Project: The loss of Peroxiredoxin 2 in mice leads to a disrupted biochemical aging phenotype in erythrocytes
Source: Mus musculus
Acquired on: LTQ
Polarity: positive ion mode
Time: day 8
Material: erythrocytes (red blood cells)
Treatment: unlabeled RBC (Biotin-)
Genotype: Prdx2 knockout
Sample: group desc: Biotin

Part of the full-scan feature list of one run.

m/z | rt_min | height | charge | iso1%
328.2 | 5.88 | 2.7e4 | - | -
882.7 | 5.88 | 2.6e4 | - | -
306.5 | 5.88 | 2.5e4 | - | -
511.3 | 5.88 | 2.5e4 | - | -
559.5 | 5.88 | 2.4e4 | - | -
400.3 | 5.88 | 2.4e4 | - | -
713.7 | 5.88 | 2.0e4 | - | -
723.1 | 5.88 | 1.9e4 | - | -
571.3 | 5.88 | 1.8e4 | - | -
506.4 | 5.88 | 1.6e4 | - | -
250.1 | 5.88 | 1.3e4 | - | -
935.6 | 5.88 | 1.1e4 | - | -
926.7 | 5.88 | 4.4e4 | 1 | 45
557.6 | 5.88 | 4.2e4 | - | -
466.3 | 5.88 | 3.2e4 | - | -
510.4 | 5.88 | 3.2e4 | - | -
477.3 | 5.88 | 2.7e4 | - | -
604.1 | 5.88 | 2.2e4 | - | -
859.1 | 5.88 | 2.1e4 | - | -
537.4 | 5.88 | 2.0e4 | - | -
911.8 | 5.88 | 1.7e4 | - | -
496.4 | 5.88 | 1.4e4 | - | -
248.1 | 5.88 | 1.3e4 | - | -
625.3 | 5.89 | 3.7e4 | - | -
856.4 | 5.89 | 2.2e4 | - | -
914.2 | 5.89 | 1.9e4 | - | -
863.8 | 5.89 | 1.7e4 | - | -
436.0 | 5.90 | 6.0e4 | 1 | 32
535.5 | 5.90 | 5.1e4 | - | -
625.8 | 5.90 | 5.1e4 | - | -
513.4 | 5.90 | 4.3e4 | - | -
793.6 | 5.90 | 2.9e4 | - | -
493.2 | 5.90 | 2.6e4 | - | -
892.4 | 5.90 | 2.4e4 | - | -
570.1 | 5.90 | 2.3e4 | - | -
618.0 | 5.90 | 1.8e4 | - | -
702.2 | 5.90 | 1.8e4 | - | -
614.4 | 5.90 | 1.5e4 | - | -
710.7 | 5.90 | 1.5e4 | - | -
824.8 | 5.91 | 9.0e4 | - | -
818.5 | 5.91 | 8.0e4 | - | -
503.4 | 5.91 | 7.5e4 | 1 | 34
520.2 | 5.91 | 4.4e4 | - | -
820.3 | 5.91 | 4.1e4 | - | -
404.7 | 5.91 | 4.1e4 | - | -
926.3 | 5.91 | 3.5e4 | - | -
778.1 | 5.91 | 3.4e4 | - | -
189.2 | 5.91 | 3.3e4 | - | -
524.7 | 5.91 | 3.0e4 | - | -
843.9 | 5.91 | 2.7e4 | - | -
336.7 | 5.91 | 2.6e4 | - | -
929.3 | 5.91 | 2.2e4 | - | -
516.1 | 5.91 | 1.9e4 | - | -
308.2 | 5.91 | 1.7e4 | - | -
778.6 | 5.91 | 6.7e4 | - | -
491.8 | 5.91 | 4.1e4 | - | -
385.3 | 5.91 | 4.0e4 | - | -
896.7 | 5.91 | 2.6e4 | - | -
895.6 | 5.91 | 2.1e4 | - | -
465.9 | 5.91 | 1.8e4 | - | -
282.2 | 5.91 | 1.1e4 | - | -
826.1 | 5.92 | 8.9e4 | - | -
387.4 | 5.92 | 7.1e4 | - | -
839.5 | 5.92 | 6.6e4 | - | -
389.1 | 5.92 | 6.4e4 | - | -
375.2 | 5.92 | 2.9e4 | - | -
775.8 | 5.92 | 2.7e4 | - | -
518.6 | 5.92 | 2.6e4 | - | -
866.3 | 5.92 | 2.6e4 | - | -
850.3 | 5.92 | 2.1e4 | - | -
285.2 | 5.92 | 1.8e4 | - | -
912.2 | 5.92 | 1.7e4 | - | -
260.2 | 5.92 | 1.7e4 | - | -
296.1 | 5.92 | 1.5e4 | - | -
856.0 | 5.92 | 1.4e4 | - | -
266.1 | 5.92 | 1.3e4 | - | -
342.2 | 5.92 | 1.2e4 | - | -
520.8 | 5.92 | 1.2e4 | - | -
629.2 | 5.92 | 1.1e4 | - | -
371.1 | 5.93 | 3.9e4 | - | -
666.7 | 5.93 | 2.0e4 | - | -
429.4 | 5.93 | 1.9e4 | - | -
469.4 | 5.93 | 1.7e4 | - | -
332.3 | 5.93 | 1.7e4 | - | -
886.0 | 5.93 | 1.4e4 | - | -
326.5 | 5.93 | 1.3e4 | - | -
244.2 | 5.93 | 1.3e4 | - | -
274.3 | 5.93 | 1.1e4 | - | -
546.1 | 5.93 | 4.7e4 | - | -
868.0 | 5.93 | 2.7e4 | - | -
696.3 | 5.93 | 2.2e4 | - | -
242.2 | 5.93 | 2.0e4 | - | -
569.6 | 5.93 | 1.9e4 | - | -
554.6 | 5.93 | 1.3e4 | - | -
302.5 | 5.93 | 1.2e4 | - | -
272.2 | 5.93 | 1.2e4 | - | -
679.8 | 5.93 | 1.2e4 | - | -
590.1 | 5.93 | 1.1e4 | - | -
606.0 | 5.93 | 1.1e4 | - | -
207.1 | 5.94 | 3.6e4 | - | -
591.4 | 5.94 | 2.6e4 | 1 | 46
955.6 | 5.94 | 2.2e4 | 1 | 88
220.1 | 5.94 | 2.1e4 | - | -
148.3 | 5.94 | 2.0e4 | - | -
305.3 | 5.94 | 1.9e4 | - | -
548.5 | 5.94 | 1.8e4 | - | -
609.9 | 5.94 | 1.6e4 | - | -
476.3 | 5.94 | 1.5e4 | - | -
457.2 | 5.94 | 1.3e4 | - | -
643.1 | 5.94 | 2.7e4 | - | -
764.7 | 5.94 | 1.4e4 | - | -
906.3 | 5.94 | 1.3e4 | - | -
253.0 | 5.94 | 1.2e4 | - | -
801.0 | 5.95 | 6.4e4 | - | -
772.5 | 5.95 | 5.6e4 | - | -
200.0 | 5.95 | 4.1e4 | - | -
644.7 | 5.95 | 2.9e4 | - | -
405.1 | 5.95 | 2.5e4 | - | -
469.1 | 5.95 | 2.1e4 | - | -
310.2 | 5.95 | 1.9e4 | - | -
313.3 | 5.95 | 1.9e4 | - | -
958.1 | 5.95 | 1.9e4 | - | -
271.2 | 5.95 | 1.7e4 | - | -
262.0 | 5.95 | 1.6e4 | - | -
374.2 | 5.95 | 1.4e4 | - | -
624.7 | 5.95 | 1.4e4 | - | -
319.4 | 5.95 | 1.4e4 | - | -
716.3 | 5.96 | 4.4e4 | 1 | 58
187.1 | 5.96 | 3.3e4 | - | -
337.0 | 5.96 | 3.2e4 | - | -
723.5 | 5.96 | 2.4e4 | - | -
568.3 | 5.96 | 1.5e4 | - | -
116.1 | 5.96 | 1.4e4 | - | -
444.3 | 5.96 | 1.3e4 | - | -
134.2 | 5.96 | 1.2e4 | - | -
132.2 | 5.96 | 1.2e4 | - | -
384.2 | 5.97 | 7.3e4 | - | -
383.6 | 5.97 | 4.0e4 | - | -
837.4 | 5.97 | 2.7e4 | - | -
633.2 | 5.97 | 2.2e4 | - | -
295.3 | 5.97 | 1.6e4 | - | -
984.4 | 5.97 | 1.4e4 | - | -
149.0 | 5.97 | 5.2e4 | - | -
700.4 | 5.97 | 2.3e4 | - | -
663.8 | 5.97 | 1.4e4 | - | -
145.2 | 5.97 | 1.2e4 | - | -
731.6 | 5.98 | 5.6e4 | - | -
833.9 | 5.98 | 4.8e4 | - | -
776.3 | 5.98 | 2.5e4 | - | -
956.2 | 5.98 | 1.8e4 | - | -
288.2 | 5.98 | 1.6e4 | - | -
439.3 | 5.98 | 1.6e4 | - | -
829.2 | 5.99 | 4.6e4 | - | -
497.2 | 5.99 | 4.4e4 | - | -
686.2 | 5.99 | 2.7e4 | - | -
510.4 | 5.99 | 2.6e4 | - | -
730.3 | 5.99 | 6.8e4 | - | -
749.3 | 5.99 | 5.1e4 | - | -
858.5 | 5.99 | 4.4e4 | - | -
625.6 | 5.99 | 4.0e4 | - | -
612.1 | 5.99 | 3.7e4 | - | -
988.0 | 5.99 | 3.1e4 | - | -
854.3 | 5.99 | 3.0e4 | - | -
852.6 | 5.99 | 2.4e4 | - | -
706.6 | 5.99 | 2.0e4 | - | -
523.7 | 6.00 | 8.0e4 | 1 | 45
763.6 | 6.00 | 5.0e4 | - | -
611.6 | 6.00 | 5.0e4 | - | -
796.7 | 6.00 | 4.1e4 | - | -
854.8 | 6.00 | 2.0e4 | - | -
819.4 | 6.01 | 8.3e4 | 1 | 79
890.1 | 6.01 | 6.2e4 | 1 | 38
887.0 | 6.01 | 4.3e4 | - | -
863.5 | 6.01 | 2.4e4 | - | -
224.4 | 6.01 | 2.3e4 | - | -
624.7 | 6.01 | 7.8e4 | - | -
798.5 | 6.01 | 7.7e4 | - | -
603.5 | 6.01 | 7.1e4 | - | -
831.2 | 6.01 | 6.6e4 | - | -
782.3 | 6.01 | 4.8e4 | - | -
848.5 | 6.01 | 4.5e4 | - | -
717.3 | 6.01 | 4.5e4 | - | -
739.2 | 6.01 | 2.7e4 | - | -
879.6 | 6.01 | 2.6e4 | - | -
619.3 | 6.01 | 2.4e4 | - | -
857.6 | 6.01 | 2.3e4 | - | -
644.5 | 6.01 | 2.2e4 | - | -
581.6 | 6.01 | 1.5e4 | - | -
600.9 | 6.01 | 1.2e4 | - | -
836.4 | 6.02 | 7.7e4 | - | -
821.5 | 6.02 | 6.4e4 | - | -
509.6 | 6.02 | 4.8e4 | - | -
792.4 | 6.02 | 4.8e4 | - | -
459.2 | 6.02 | 4.3e4 | 1 | 31
873.5 | 6.02 | 3.8e4 | - | -
865.4 | 6.02 | 2.5e4 | - | -
514.2 | 6.02 | 1.8e4 | - | -
390.7 | 6.03 | 6.6e4 | - | -
494.4 | 6.03 | 5.9e4 | - | -
783.8 | 6.03 | 5.3e4 | - | -
689.6 | 6.03 | 2.3e4 | - | -
416.2 | 6.04 | 5.2e4 | - | -
904.0 | 6.04 | 3.1e4 | - | -
517.6 | 6.04 | 2.1e4 | - | -
153.1 | 6.04 | 1.7e4 | - | -
450.5 | 6.04 | 1.6e4 | - | -
781.4 | 6.04 | 1.6e4 | - | -
757.2 | 6.04 | 4.2e4 | - | -
172.3 | 6.04 | 3.1e4 | - | -
548.7 | 6.04 | 2.9e4 | - | -
104.2 | 6.04 | 2.5e4 | - | -
773.3 | 6.04 | 2.4e4 | - | -
306.6 | 6.04 | 2.3e4 | - | -
525.2 | 6.04 | 2.0e4 | - | -
600.3 | 6.04 | 1.7e4 | - | -
261.3 | 6.04 | 1.4e4 | - | -
522.6 | 6.04 | 1.2e4 | - | -
496.1 | 6.05 | 7.4e4 | - | -
364.5 | 6.05 | 6.3e4 | - | -
758.0 | 6.05 | 4.9e4 | - | -
246.1 | 6.05 | 3.5e4 | - | -
799.5 | 6.05 | 3.2e4 | - | -
387.4 | 6.05 | 3.1e4 | - | -
518.6 | 6.05 | 2.7e4 | - | -
649.5 | 6.05 | 2.1e4 | - | -
381.3 | 6.05 | 1.7e4 | - | -
860.4 | 6.05 | 1.7e4 | - | -
856.6 | 6.05 | 1.5e4 | - | -
536.0 | 6.05 | 1.4e4 | - | -
350.4 | 6.05 | 1.3e4 | - | -
742.4 | 6.06 | 7.9e4 | - | -
586.2 | 6.06 | 6.3e4 | - | -
130.2 | 6.06 | 5.8e4 | - | -
194.2 | 6.06 | 4.3e4 | - | -
546.2 | 6.06 | 4.0e4 | - | -
542.4 | 6.06 | 3.0e4 | - | -
529.8 | 6.06 | 2.8e4 | - | -
508.0 | 6.06 | 2.4e4 | - | -
327.1 | 6.06 | 2.1e4 | - | -
844.3 | 6.06 | 2.1e4 | - | -
366.5 | 6.06 | 1.9e4 | - | -
753.9 | 6.06 | 1.9e4 | - | -
483.4 | 6.06 | 1.9e4 | - | -
551.5 | 6.06 | 1.8e4 | - | -
724.9 | 6.06 | 1.6e4 | - | -
338.4 | 6.06 | 1.5e4 | - | -
633.1 | 6.06 | 1.4e4 | - | -
836.0 | 6.06 | 6.0e4 | - | -
129.1 | 6.06 | 5.3e4 | - | -
133.1 | 6.06 | 3.6e4 | - | -
467.4 | 6.06 | 3.2e4 | - | -
222.4 | 6.06 | 2.9e4 | - | -
679.8 | 6.06 | 2.5e4 | - | -
721.4 | 6.06 | 2.1e4 | - | -
321.3 | 6.06 | 2.0e4 | - | -
357.4 | 6.06 | 1.8e4 | - | -
725.9 | 6.06 | 1.6e4 | - | -
906.1 | 6.06 | 1.3e4 | - | -
344.3 | 6.06 | 1.3e4 | - | -
291.0 | 6.06 | 1.3e4 | - | -
662.3 | 6.07 | 3.8e4 | - | -
389.3 | 6.07 | 3.3e4 | - | -
450.1 | 6.07 | 3.1e4 | - | -
385.4 | 6.07 | 2.6e4 | - | -
482.0 | 6.07 | 2.0e4 | - | -
986.1 | 6.07 | 2.0e4 | 1 | 64
598.4 | 6.07 | 1.7e4 | - | -
226.2 | 6.07 | 1.7e4 | - | -
313.1 | 6.07 | 1.5e4 | - | -
800.1 | 6.08 | 4.6e4 | - | -
840.4 | 6.08 | 4.6e4 | - | -
393.2 | 6.08 | 3.9e4 | - | -
878.5 | 6.08 | 2.1e4 | - | -
680.4 | 6.08 | 1.9e4 | - | -
752.9 | 6.08 | 1.8e4 | - | -
716.9 | 6.08 | 1.6e4 | - | -
435.8 | 6.08 | 5.9e4 | - | -
696.2 | 6.08 | 3.4e4 | - | -
585.6 | 6.08 | 3.2e4 | - | -
282.4 | 6.08 | 2.8e4 | - | -
587.1 | 6.08 | 2.8e4 | 1 | 55
850.2 | 6.08 | 2.6e4 | - | -
302.1 | 6.08 | 2.5e4 | - | -
267.1 | 6.08 | 2.4e4 | - | -
675.2 | 6.08 | 2.2e4 | - | -
369.3 | 6.08 | 2.1e4 | - | -
318.4 | 6.08 | 2.1e4 | - | -
485.0 | 6.08 | 2.0e4 | - | -
591.4 | 6.08 | 1.9e4 | - | -
983.5 | 6.08 | 1.9e4 | - | -
270.1 | 6.08 | 1.7e4 | - | -
686.1 | 6.08 | 1.5e4 | - | -
732.8 | 6.08 | 1.5e4 | - | -
277.3 | 6.08 | 1.5e4 | - | -
698.0 | 6.08 | 1.4e4 | - | -
904.5 | 6.08 | 1.4e4 | - | -
762.0 | 6.08 | 1.3e4 | - | -
143.2 | 6.08 | 1.1e4 | - | -
307.2 | 6.09 | 4.7e4 | - | -
328.0 | 6.09 | 3.9e4 | - | -
479.2 | 6.09 | 3.4e4 | - | -
838.9 | 6.09 | 2.9e4 | - | -
661.9 | 6.09 | 2.7e4 | - | -
439.4 | 6.09 | 2.7e4 | - | -
891.9 | 6.09 | 2.6e4 | - | -
525.8 | 6.09 | 2.6e4 | - | -
437.2 | 6.09 | 2.5e4 | - | -
423.1 | 6.09 | 2.5e4 | - | -
639.9 | 6.09 | 2.2e4 | - | -
719.7 | 6.09 | 2.1e4 | - | -
851.6 | 6.09 | 2.0e4 | - | -
284.2 | 6.09 | 1.9e4 | - | -
875.6 | 6.09 | 1.9e4 | - | -
480.3 | 6.09 | 1.9e4 | - | -
230.2 | 6.09 | 1.9e4 | - | -
614.1 | 6.09 | 1.7e4 | - | -
363.3 | 6.09 | 1.6e4 | - | -
769.3 | 6.09 | 1.3e4 | - | -
666.8 | 6.09 | 1.2e4 | - | -
326.7 | 6.10 | 8.7e4 | - | -
328.8 | 6.10 | 8.3e4 | - | -
425.0 | 6.10 | 5.7e4 | - | -
339.1 | 6.10 | 2.7e4 | - | -
335.0 | 6.10 | 2.6e4 | - | -
783.1 | 6.10 | 1.8e4 | - | -
481.3 | 6.10 | 1.8e4 | - | -
984.0 | 6.10 | 1.7e4 | - | -
884.2 | 6.10 | 1.7e4 | - | -
265.1 | 6.10 | 1.6e4 | - | -
862.9 | 6.10 | 1.4e4 | - | -
870.5 | 6.10 | 1.2e4 | - | -
611.0 | 6.10 | 1.2e4 | - | -
463.4 | 6.10 | 1.1e4 | - | -
818.3 | 6.10 | 9.0e4 | - | -
467.8 | 6.10 | 9.0e4 | 1 | 29
790.5 | 6.10 | 7.3e4 | - | -
424.4 | 6.10 | 7.2e4 | - | -
832.7 | 6.10 | 6.7e4 | - | -
843.3 | 6.10 | 4.5e4 | 1 | 52
672.0 | 6.10 | 3.6e4 | - | -
652.4 | 6.10 | 3.2e4 | - | -
317.3 | 6.10 | 2.8e4 | - | -
650.3 | 6.10 | 2.5e4 | - | -
679.4 | 6.10 | 2.4e4 | - | -
796.3 | 6.10 | 2.4e4 | - | -
853.8 | 6.10 | 2.4e4 | - | -
518.0 | 6.10 | 2.3e4 | - | -
722.0 | 6.10 | 2.2e4 | - | -
521.1 | 6.10 | 2.2e4 | - | -
665.4 | 6.10 | 2.2e4 | - | -
690.3 | 6.10 | 2.1e4 | - | -
305.3 | 6.10 | 2.1e4 | - | -
523.1 | 6.10 | 2.0e4 | - | -
899.4 | 6.10 | 1.9e4 | - | -
887.3 | 6.10 | 1.8e4 | - | -
704.5 | 6.10 | 1.8e4 | - | -
608.5 | 6.10 | 1.7e4 | - | -
882.5 | 6.10 | 1.7e4 | - | -
550.6 | 6.10 | 1.4e4 | - | -
549.8 | 6.10 | 1.3e4 | - | -
431.3 | 6.11 | 8.8e4 | - | -
646.9 | 6.11 | 5.3e4 | 1 | 40
896.4 | 6.11 | 4.7e4 | 1 | 91
738.3 | 6.11 | 3.7e4 | - | -
739.4 | 6.11 | 3.0e4 | - | -
337.1 | 6.11 | 2.8e4 | - | -
498.6 | 6.11 | 2.7e4 | 1 | 51
303.1 | 6.11 | 2.5e4 | - | -
404.6 | 6.11 | 2.4e4 | - | -
730.5 | 6.11 | 2.4e4 | - | -
501.3 | 6.11 | 1.8e4 | - | -
683.4 | 6.11 | 1.8e4 | - | -
542.6 | 6.11 | 1.6e4 | - | -
473.4 | 6.11 | 1.4e4 | - | -
292.2 | 6.11 | 1.3e4 | - | -
145.2 | 6.11 | 1.2e4 | - | -
332.8 | 6.12 | 4.8e4 | - | -
848.3 | 6.12 | 4.6e4 | - | -
850.8 | 6.12 | 3.2e4 | - | -
436.7 | 6.12 | 2.4e4 | - | -
545.5 | 6.12 | 2.1e4 | - | -
437.8 | 6.12 | 1.9e4 | - | -
289.2 | 6.12 | 1.7e4 | - | -
684.2 | 6.12 | 1.5e4 | - | -
938.2 | 6.12 | 1.5e4 | - | -
281.2 | 6.12 | 1.3e4 | - | -
219.7 | 6.12 | 1.2e4 | - | -
330.7 | 6.12 | 8.4e4 | - | -
329.8 | 6.12 | 5.7e4 | - | -
895.7 | 6.12 | 4.0e4 | - | -
892.3 | 6.12 | 3.4e4 | - | -
890.3 | 6.12 | 3.3e4 | - | -
189.0 | 6.12 | 3.2e4 | - | -
691.6 | 6.12 | 3.0e4 | - | -
256.2 | 6.12 | 2.7e4 | - | -
373.3 | 6.12 | 2.5e4 | - | -
900.4 | 6.12 | 2.4e4 | - | -
285.2 | 6.12 | 2.3e4 | - | -
243.1 | 6.12 | 2.1e4 | - | -
855.0 | 6.12 | 1.8e4 | - | -
